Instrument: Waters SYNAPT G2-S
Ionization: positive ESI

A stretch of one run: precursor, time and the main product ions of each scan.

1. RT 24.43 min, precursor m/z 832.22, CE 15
<mz>68.29 73.05 104.45 147.06 173.86 207.03 221.08 222.08 267.00 281.05 282.05 283.04 341.01 355.06 356.06 357.06 382.90 400.25 400.97 415.03 619.58 798.62</mz>
<intensity>9 11 11 13 9 20 37 16 12 68 16 12 18 100 21 14 8 8 9 11 9 8</intensity>

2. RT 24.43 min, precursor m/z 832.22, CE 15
<mz>73.05 147.06 207.03 221.08 221.08 223.08 265.02 267.00 281.04 282.04 282.05 283.04 326.96 341.01 355.06 356.06 357.06 400.98 415.02 429.08 504.10 832.22</mz>
<intensity>10 7 16 11 16 7 5 23 63 8 8 9 6 32 100 30 10 5 8 8 5 27</intensity>

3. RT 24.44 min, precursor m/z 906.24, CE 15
<mz>73.05 112.50 147.06 186.04 207.03 221.08 222.08 266.99 281.05 329.16 341.01 342.02 355.06 356.06 357.06 429.08 430.08 431.08 867.19 867.81 882.28 906.24</mz>
<intensity>13 12 20 17 20 64 17 30 60 14 100 17 83 25 18 74 36 12 12 20 12 26</intensity>

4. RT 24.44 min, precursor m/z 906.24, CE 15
<mz>73.05 147.06 148.07 160.37 207.03 221.08 281.05 282.05 283.05 326.95 341.01 342.01 342.01 355.06 356.06 357.05 400.98 429.08 430.08 853.40 906.23 906.26</mz>
<intensity>17 18 10 36 51 86 51 18 11 13 100 11 28 86 32 12 15 74 51 11 46 19</intensity>

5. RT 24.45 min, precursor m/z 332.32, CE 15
<mz>53.45 55.00 62.47 65.04 70.17 79.80 91.05 96.70 191.91 202.70 208.34 219.01 240.26 241.27 251.36 304.46 318.35 332.32</mz>
<intensity>3 2 3 3 3 3 33 3 3 2 3 3 59 12 2 2 2 100</intensity>

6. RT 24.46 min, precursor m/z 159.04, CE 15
<mz>60.64 97.91 101.69 103.59 113.04 115.02 119.29 120.02 124.50 130.06 142.13 157.33</mz>
<intensity>31 29 34 22 100 78 22 24 29 25 22 28</intensity>

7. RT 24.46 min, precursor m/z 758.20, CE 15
<mz>147.06 207.03 221.08 281.04 282.04 283.04 326.96 327.96 341.01 342.01 343.01 355.06 355.06 356.06 415.03 429.08 430.08 503.10 504.09 505.10 758.20 758.22</mz>
<intensity>25 14 21 100 28 9 10 11 54 25 11 7 9 8 15 16 9 16 11 11 32 10</intensity>

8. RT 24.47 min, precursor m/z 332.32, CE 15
<mz>91.05 111.71 122.96 156.96 177.00 240.26 241.27 332.33</mz>
<intensity>26 3 6 5 4 71 19 100</intensity>

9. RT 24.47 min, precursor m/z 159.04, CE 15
<mz>51.47 92.08 111.13</mz>
<intensity>100 83 59</intensity>

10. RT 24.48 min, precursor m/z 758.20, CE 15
<mz>73.05 147.06 149.04 207.03 221.08 265.01 266.99 281.05 282.05 283.05 326.96 341.01 342.01 355.06 415.03 416.03 429.08 460.94 503.09 505.10 758.20 758.22</mz>
<intensity>6 14 6 15 15 5 8 100 21 5 11 34 6 15 6 5 7 6 13 6 7 8</intensity>

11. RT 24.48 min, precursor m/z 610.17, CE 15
<mz>73.05 147.06 221.08 222.08 265.01 266.99 267.99 268.00 268.99 281.05 282.05 291.96 327.96 355.06 356.06 356.07 357.06 384.94 400.97 470.46 505.12 610.17</mz>
<intensity>13 28 59 11 12 53 7 12 15 52 12 8 8 100 11 37 26 9 23 8 7 11</intensity>

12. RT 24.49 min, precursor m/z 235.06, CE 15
<mz>67.36 83.45 87.77 91.12 93.00 101.01 102.09 108.04 117.37 161.53 167.97 178.42 205.36 223.06</mz>
<intensity>50 57 34 57 45 50 68 39 34 64 59 100 55 70</intensity>

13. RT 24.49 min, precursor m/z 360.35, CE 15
<mz>76.97 91.05 119.08 156.11 160.11 183.96 236.07 268.29 269.29 292.39 295.23 307.31 347.30 349.55 356.04 360.35 360.36</mz>
<intensity>6 47 4 6 10 4 4 97 8 6 4 5 5 4 4 100 70</intensity>

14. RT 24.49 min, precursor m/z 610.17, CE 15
<mz>73.05 147.06 221.08 222.08 223.07 265.02 266.99 267.99 281.04 282.05 326.96 355.06 356.06 357.06 357.07 358.06 401.97 401.98 415.03 416.03 610.16 610.18</mz>
<intensity>12 21 35 11 4 7 75 15 30 14 8 100 32 12 8 5 5 6 7 8 5 8</intensity>

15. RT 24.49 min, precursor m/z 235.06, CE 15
<mz>58.10 111.84 153.09 160.04 167.97</mz>
<intensity>27 100 39 27 59</intensity>

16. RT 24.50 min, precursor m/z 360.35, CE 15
<mz>58.07 65.04 91.05 91.05 136.11 169.81 187.57 267.32 268.30 268.50 269.29 269.30 270.30 279.13 282.09 289.12 320.37 320.41 323.54 360.35 360.37</mz>
<intensity>2 3 15 16 3 3 7 2 46 3 8 3 5 3 3 3 2 2 2 100 5</intensity>

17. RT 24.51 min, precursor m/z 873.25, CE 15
<mz>59.95 75.83 79.46 84.34 158.10 233.94 250.52 251.00 280.31 298.21 351.56 386.30 389.78 414.88 542.43 556.87 580.50 584.36 591.63 597.62 620.88 794.64</mz>
<intensity>78 58 86 65 81 70 58 60 58 55 67 55 55 86 59 62 72 80 71 100 65 60</intensity>

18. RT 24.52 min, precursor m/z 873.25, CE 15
<mz>310.40 345.25 391.05 417.66 438.86 454.08 460.82 461.43 464.54 517.21 526.50 526.54 595.84 613.61 659.24 732.98 743.31 743.65 787.88 810.67 821.90 857.80</mz>
<intensity>71 57 44 51 100 42 43 45 42 70 44 46 51 45 45 51 43 77 62 76 73 43</intensity>

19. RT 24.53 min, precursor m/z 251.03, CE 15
<mz>56.48 61.06 62.82 69.16 71.16 78.17 79.38 94.20 107.07 113.52 113.63 116.27 118.95 119.87 125.60 141.78 145.85 147.28 150.07 186.50 187.94 190.18</mz>
<intensity>84 100 63 53 58 51 55 55 87 50 79 51 46 54 49 48 48 56 70 58 47 58</intensity>

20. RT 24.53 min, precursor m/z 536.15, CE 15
<mz>147.06 167.64 183.28 202.19 207.03 212.32 221.08 238.07 248.98 265.01 281.05 282.05 284.04 326.96 327.96 327.96 328.95 328.96 360.05 415.02 453.87 476.40</mz>
<intensity>58 8 11 9 11 8 21 10 24 17 100 50 10 22 9 8 7 12 10 30 8 11</intensity>

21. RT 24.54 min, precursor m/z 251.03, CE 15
<mz>137.64 189.55 190.44 193.57 214.59 219.00 219.48</mz>
<intensity>56 100 39 66 98 73 76</intensity>

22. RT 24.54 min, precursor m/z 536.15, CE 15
<mz>147.06 148.06 148.07 149.04 168.11 207.03 221.08 265.02 281.05 282.04 282.41 283.04 288.50 299.73 326.96 327.95 328.96 341.01 415.03 416.02 503.09 504.10</mz>
<intensity>38 5 6 8 5 13 8 17 100 26 5 24 7 6 8 5 7 7 4 7 5 5</intensity>

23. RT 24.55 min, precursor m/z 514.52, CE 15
<mz>52.98 54.45 92.25 101.89 108.26 121.62 146.70 148.22 163.22 201.74 214.25 236.35 240.26 312.09 336.91 367.56 370.63 382.61 422.46 435.23 446.40 514.53</mz>
<intensity>17 14 13 14 26 14 15 15 17 23 19 14 38 14 17 14 18 16 97 31 21 100</intensity>

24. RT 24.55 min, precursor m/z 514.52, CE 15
<mz>63.08 92.94 97.33 163.41 217.18 240.27 241.26 241.27 243.25 249.07 254.28 259.11 310.96 334.02 340.96 391.00 413.24 422.46 423.47 491.85 514.52 514.53</mz>
<intensity>9 8 8 10 12 72 9 9 9 8 11 11 13 8 9 7 8 74 62 12 100 73</intensity>

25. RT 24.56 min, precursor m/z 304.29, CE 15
<mz>53.53 63.54 64.39 70.49 76.72 77.92 88.39 91.05 91.05 99.62 106.85 115.00 116.52 129.56 139.96 172.67 212.23 229.95 270.13 272.30 289.84 304.29</mz>
<intensity>27 19 26 25 19 26 18 45 29 20 18 20 19 31 20 18 58 18 19 20 19 100</intensity>

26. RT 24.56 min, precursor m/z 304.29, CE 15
<mz>81.15 83.06 89.32 91.05 93.09 115.81 122.29 154.93 211.89 212.21 212.23 217.74 228.42 229.78 233.00 236.35 238.72 267.01 268.06 286.25 300.70 304.30</mz>
<intensity>6 4 8 42 7 5 8 13 14 6 65 4 7 9 10 17 10 11 8 5 9 100</intensity>

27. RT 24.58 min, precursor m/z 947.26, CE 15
<mz>55.41 98.65 108.27 121.59 136.77 173.35 216.50 319.28 322.44 385.96 388.95 495.32 548.63 557.99 666.94 733.11 770.48 816.92 819.59 884.44 914.94 926.49</mz>
<intensity>85 58 98 62 76 67 57 72 62 79 68 70 71 62 78 58 70 58 84 62 98 100</intensity>

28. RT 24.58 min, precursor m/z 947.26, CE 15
<mz>101.80 199.96 202.59 232.91 263.09 443.60 464.41 465.10 483.20 488.91 633.33 640.06 672.98 678.78 759.38 779.61 788.50 837.86 866.08 870.42 916.63 947.29</mz>
<intensity>59 33 37 35 41 77 31 34 35 34 57 36 39 49 100 54 43 38 50 61 59 41</intensity>

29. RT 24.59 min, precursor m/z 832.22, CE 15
<mz>73.05 147.06 207.03 221.08 266.99 268.00 268.99 281.04 282.05 283.04 302.33 341.01 342.01 355.06 356.06 357.06 410.55 415.03 429.08 673.40 802.93 832.22</mz>
<intensity>8 19 15 45 14 14 11 69 17 8 9 27 10 100 31 16 10 7 11 8 13 19</intensity>

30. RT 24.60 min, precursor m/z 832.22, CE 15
<mz>73.05 147.06 207.03 221.08 266.99 267.99 281.04 282.05 283.04 326.96 341.01 342.01 355.06 356.06 357.06 358.06 400.98 415.03 417.03 660.94 832.21 832.23</mz>
<intensity>6 12 13 39 17 9 46 13 8 8 23 8 100 35 7 6 9 20 7 5 7 22</intensity>

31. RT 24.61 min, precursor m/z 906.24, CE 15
<mz>147.06 207.03 221.08 266.99 267.00 281.05 341.00 341.01 342.01 343.01 355.06 356.07 416.03 429.08 430.08 431.07 620.27 682.83 857.74 883.74 890.33 906.25</mz>
<intensity>37 22 59 22 15 40 27 68 24 14 100 26 13 38 29 14 16 11 11 13 15 29</intensity>

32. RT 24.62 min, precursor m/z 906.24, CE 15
<mz>147.06 207.03 221.08 266.99 267.99 281.04 281.05 324.98 341.01 342.01 342.01 343.01 355.06 356.06 356.07 357.06 415.03 429.08 430.08 431.08 855.16 906.24</mz>
<intensity>13 20 48 14 10 19 25 10 54 9 13 9 100 9 17 15 9 74 17 10 7 36</intensity>

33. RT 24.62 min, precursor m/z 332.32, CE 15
<mz>61.82 64.97 75.90 88.98 91.05 92.06 94.11 103.64 138.95 169.73 190.98 210.23 217.47 240.26 241.27 252.51 283.38 283.45 291.37 322.01 332.30 332.32</mz>
<intensity>2 2 2 3 21 2 2 2 4 2 2 2 2 43 13 3 2 3 2 2 2 100</intensity>

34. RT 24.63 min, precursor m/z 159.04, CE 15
<mz>57.85 75.51 90.95 125.83 135.57</mz>
<intensity>71 53 86 63 100</intensity>

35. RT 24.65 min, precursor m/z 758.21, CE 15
<mz>73.05 147.06 207.03 208.03 221.08 266.99 281.04 282.05 283.04 326.95 326.96 341.01 342.01 342.01 355.06 415.03 429.08 429.09 503.09 503.10 504.10 758.20</mz>
<intensity>13 23 16 7 17 11 100 21 9 6 6 43 14 10 11 13 13 8 7 13 11 17</intensity>

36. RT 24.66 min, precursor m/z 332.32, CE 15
<mz>79.05 91.05 92.06 138.95 138.95 162.98 240.26 241.27 332.32</mz>
<intensity>3 32 5 5 8 3 52 12 100</intensity>

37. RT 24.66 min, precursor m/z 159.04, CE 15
<mz>87.99 114.01</mz>
<intensity>68 100</intensity>

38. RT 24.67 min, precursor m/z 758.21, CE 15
<mz>73.05 147.06 207.03 221.08 221.08 222.08 267.00 281.04 282.04 282.05 283.05 299.05 326.96 341.01 355.06 415.03 416.03 429.07 503.09 504.09 758.20 758.22</mz>
<intensity>11 20 19 6 23 7 9 100 16 6 6 6 11 35 33 19 8 14 17 6 21 5</intensity>

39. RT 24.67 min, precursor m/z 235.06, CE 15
<mz>58.55 62.87 68.07 72.41 75.54 92.57 101.72 106.35 109.74 111.29 115.76 119.49 122.07 127.23 130.26 132.83 136.06 137.47 144.49 204.70 205.92 226.91</mz>
<intensity>44 45 37 34 32 38 58 35 49 44 39 34 35 42 38 59 44 33 44 100 40 34</intensity>

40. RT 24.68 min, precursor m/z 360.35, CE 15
<mz>91.05 114.20 127.25 133.92 154.19 195.09 234.70 268.29 269.30 288.28 302.17 319.63 327.96 340.14 346.38 360.35</mz>
<intensity>28 3 2 3 2 4 3 54 14 12 3 2 3 2 5 100</intensity>

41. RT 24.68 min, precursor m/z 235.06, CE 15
<mz>91.73 143.03 152.12 213.94 221.08 228.30</mz>
<intensity>49 64 38 100 87 62</intensity>

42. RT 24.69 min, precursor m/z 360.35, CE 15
<mz>90.51 91.05 91.20 91.75 119.08 198.11 198.98 225.18 233.67 242.44 268.29 269.30 293.11 304.76 316.64 328.96 331.68 360.35 360.36</mz>
<intensity>2 14 3 4 3 6 3 2 3 2 26 7 3 2 3 4 9 14 100</intensity>

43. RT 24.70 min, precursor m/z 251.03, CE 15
<mz>51.52 56.20 59.24 73.85 75.26 77.37 83.69 84.34 87.88 113.58 118.00 136.66 145.54 150.93 155.13 161.44 182.22 205.87 208.20 209.09 212.65 217.27</mz>
<intensity>72 63 79 79 65 78 72 67 85 74 83 96 79 87 78 72 65 77 88 76 100 90</intensity>

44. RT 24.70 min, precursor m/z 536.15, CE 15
<mz>147.06 207.03 221.08 250.53 281.05 282.05 282.05 283.04 283.04 308.53 311.26 324.99 326.96 327.96 328.96 341.01 379.38 406.98 415.02 416.03 445.27 453.83</mz>
<intensity>45 11 12 5 100 25 7 6 23 5 5 5 29 7 8 9 5 5 7 12 5 6</intensity>

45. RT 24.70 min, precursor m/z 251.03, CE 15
<mz>78.98 115.14 152.06 189.11 249.00</mz>
<intensity>39 29 52 88 100</intensity>

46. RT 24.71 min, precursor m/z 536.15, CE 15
<mz>112.89 147.06 207.02 207.03 208.03 221.08 226.97 248.98 281.05 282.04 282.05 283.04 283.05 299.05 301.05 326.96 326.97 327.96 341.01 415.03 503.09 520.13</mz>
<intensity>11 47 10 15 13 9 10 14 100 13 18 9 8 12 9 12 11 8 11 11 10 8</intensity>

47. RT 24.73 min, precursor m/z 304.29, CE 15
<mz>52.63 63.20 84.10 91.05 96.41 112.99 121.80 132.86 133.51 143.04 172.03 172.26 193.03 197.29 199.62 201.30 209.71 212.23 213.24 298.25 299.06 304.29</mz>
<intensity>40 38 43 49 65 66 39 57 38 41 39 61 41 41 38 42 50 76 70 42 51 100</intensity>

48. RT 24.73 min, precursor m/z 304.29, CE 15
<mz>53.00 58.07 80.95 91.05 92.66 181.06 181.21 201.42 201.68 212.23 213.24 220.63 230.72 241.32 255.17 258.96 282.51 294.04 299.64 301.97 304.29 304.30</mz>
<intensity>8 12 6 47 12 8 12 12 8 100 10 11 8 11 11 21 11 8 7 13 34 30</intensity>

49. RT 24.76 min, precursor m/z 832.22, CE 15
<mz>73.05 132.81 138.93 147.06 147.07 207.03 221.08 222.08 237.32 266.99 281.04 326.96 341.01 355.06 356.06 357.06 415.03 585.01 587.21 631.71 764.94 832.22</mz>
<intensity>9 8 8 18 9 13 30 20 12 23 54 11 27 100 34 14 9 11 9 9 8 24</intensity>

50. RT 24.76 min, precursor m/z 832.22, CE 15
<mz>73.04 147.06 207.03 221.08 222.08 266.99 281.04 282.05 283.05 326.96 341.01 342.02 355.06 356.06 356.07 357.05 357.06 399.91 415.03 416.03 504.10 832.22</mz>
<intensity>7 22 10 37 6 29 46 27 8 7 19 8 100 15 14 12 13 6 6 8 6 20</intensity>

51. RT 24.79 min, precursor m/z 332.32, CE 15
<mz>63.39 65.35 77.72 91.05 96.43 107.20 117.06 138.95 148.56 154.64 186.69 197.35 197.65 209.81 240.26 241.27 251.79 264.70 276.29 305.28 332.33 332.43</mz>
<intensity>3 2 2 13 2 2 2 5 2 2 4 3 4 3 46 6 2 2 3 3 100 3</intensity>

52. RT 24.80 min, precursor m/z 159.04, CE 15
<mz>52.58 83.70 89.91 107.35 111.15 159.05</mz>
<intensity>37 100 35 37 67 30</intensity>

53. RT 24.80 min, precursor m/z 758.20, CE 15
<mz>147.06 207.03 207.03 221.08 221.08 266.99 281.04 282.05 283.04 326.96 341.01 342.01 342.01 343.01 355.06 356.06 415.02 415.03 417.03 429.08 503.09 758.21</mz>
<intensity>19 7 8 9 7 8 100 43 8 8 35 9 7 13 14 8 7 8 8 10 10 24</intensity>

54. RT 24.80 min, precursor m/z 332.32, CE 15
<mz>91.05 92.06 201.00 240.26 241.27 332.32 332.37</mz>
<intensity>18 2 2 40 12 100 2</intensity>

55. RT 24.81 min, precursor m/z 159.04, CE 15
<mz>50.95 60.68 81.07 87.03 113.01</mz>
<intensity>54 100 46 42 27</intensity>

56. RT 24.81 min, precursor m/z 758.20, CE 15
<mz>73.05 147.06 207.03 221.08 266.99 281.05 282.05 283.04 324.98 326.96 341.01 342.01 355.07 356.07 415.02 416.03 429.08 430.08 503.10 504.10 505.10 758.20</mz>
<intensity>9 16 17 32 10 100 27 17 8 21 40 9 10 6 12 7 13 10 14 7 5 20</intensity>

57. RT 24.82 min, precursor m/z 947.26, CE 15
<mz>55.66 56.44 62.77 82.61 119.52 230.20 236.10 248.53 281.83 304.57 441.87 473.24 538.88 569.13 624.49 688.42 706.90 725.64 754.79 824.49 856.78 892.48</mz>
<intensity>73 58 90 62 56 68 61 63 63 75 60 100 59 57 57 94 68 60 58 58 75 57</intensity>

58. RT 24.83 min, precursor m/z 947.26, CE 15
<mz>71.73 211.00 280.67 321.23 332.27 364.86 375.26 399.54 507.65 550.14 578.18 597.97 644.44 696.98 730.65 792.30 799.72 829.42 840.63 888.63 915.21 936.28</mz>
<intensity>59 81 60 46 73 100 43 54 47 46 58 66 54 61 52 62 61 61 57 52 83 57</intensity>

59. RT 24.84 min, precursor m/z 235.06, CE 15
<mz>63.91 64.82 68.45 70.35 84.27 95.43 95.62 105.02 106.92 111.57 114.31 114.51 114.93 117.70 129.51 156.77 164.77 166.56 194.88 196.19 205.61 230.33</mz>
<intensity>62 66 86 63 78 66 86 61 84 86 62 71 85 67 64 75 100 83 62 66 72 62</intensity>

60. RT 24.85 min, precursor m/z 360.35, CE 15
<mz>53.22 58.77 62.77 65.33 68.92 72.08 91.05 92.06 97.95 122.79 138.13 158.76 212.89 217.65 236.09 248.92 254.97 268.29 269.30 342.02 354.11 360.36</mz>
<intensity>18 4 4 3 3 6 27 3 4 2 2 4 3 6 3 2 3 52 13 4 2 100</intensity>

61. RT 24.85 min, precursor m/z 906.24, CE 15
<mz>147.06 147.07 207.03 221.08 222.08 223.08 266.99 274.35 281.05 282.04 341.01 342.01 343.01 355.06 356.05 356.07 357.06 415.03 429.08 430.08 431.08 906.23</mz>
<intensity>14 46 42 75 14 20 54 15 69 18 70 21 17 97 30 41 22 13 100 36 28 40</intensity>

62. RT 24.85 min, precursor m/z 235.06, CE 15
<mz>80.13 131.01 138.95 185.97 235.05</mz>
<intensity>27 42 100 32 37</intensity>

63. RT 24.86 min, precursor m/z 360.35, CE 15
<mz>91.05 110.68 254.28 268.29 269.30 291.28 343.01 360.35 360.36</mz>
<intensity>21 5 3 56 17 3 3 14 100</intensity>
